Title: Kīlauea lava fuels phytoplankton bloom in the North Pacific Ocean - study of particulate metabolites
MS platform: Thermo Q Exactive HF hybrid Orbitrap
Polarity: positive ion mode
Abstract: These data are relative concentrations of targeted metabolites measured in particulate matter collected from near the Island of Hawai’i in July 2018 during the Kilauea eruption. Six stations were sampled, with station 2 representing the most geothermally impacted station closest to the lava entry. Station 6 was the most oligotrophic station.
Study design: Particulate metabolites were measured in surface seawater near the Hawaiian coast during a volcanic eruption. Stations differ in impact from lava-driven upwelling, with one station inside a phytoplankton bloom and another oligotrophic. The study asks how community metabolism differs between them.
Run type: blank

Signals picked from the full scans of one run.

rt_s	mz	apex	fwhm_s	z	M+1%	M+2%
31	164.067	6.5e5	2	-	-	-
31	141.051	6.1e5	1	-	-	-
31	136.062	3.5e5	2	-	-	-
32	111.092	6.1e5	2	-	-	-
32	149.940	4.7e5	4	-	-	-
32	156.966	3.9e5	3	-	-	-
32	111.969	3.6e5	4	-	-	-
32	109.076	2.5e5	2	-	-	-
32	354.033	2.2e5	3	-	-	-
32	132.004	2.1e5	3	-	-	-
32	169.998	1.7e5	3	-	-	-
32	112.087	1.6e5	2	-	-	-
32	96.961	1.6e5	3	-	-	-
32	126.956	1.5e5	3	-	-	-
32	114.965	1.4e5	3	-	-	-
32	166.943	1.4e5	3	-	-	-
32	107.951	1.3e5	3	-	-	-
32	159.962	1.2e5	3	-	-	-
32	191.956	1.2e5	3	-	-	-
32	170.961	1.2e5	3	-	-	-
32	184.961	1.0e5	3	-	-	-
32	97.969	9.6e4	3	-	-	-
32	236.939	9.5e4	2	-	-	-
32	135.945	9.0e4	3	-	-	-
32	108.518	8.2e4	2	-	-	-
32	151.098	8.2e4	2	-	-	-
32	99.013	8.1e4	3	-	-	-
32	183.988	7.6e4	2	-	-	-
32	189.980	7.2e4	3	-	-	-
32	214.988	7.1e4	3	-	-	-
32	303.884	7.0e4	2	-	-	-
32	129.951	6.5e4	3	-	-	-
32	112.956	6.4e4	1	-	-	-
32	201.973	6.3e4	1	-	-	-
32	168.940	5.9e4	3	-	-	-
32	131.967	5.8e4	2	-	-	-
32	275.889	5.8e4	3	-	-	-
32	113.046	5.6e4	2	-	-	-
32	138.103	5.0e4	2	-	-	-
32	294.863	4.5e4	3	-	-	-
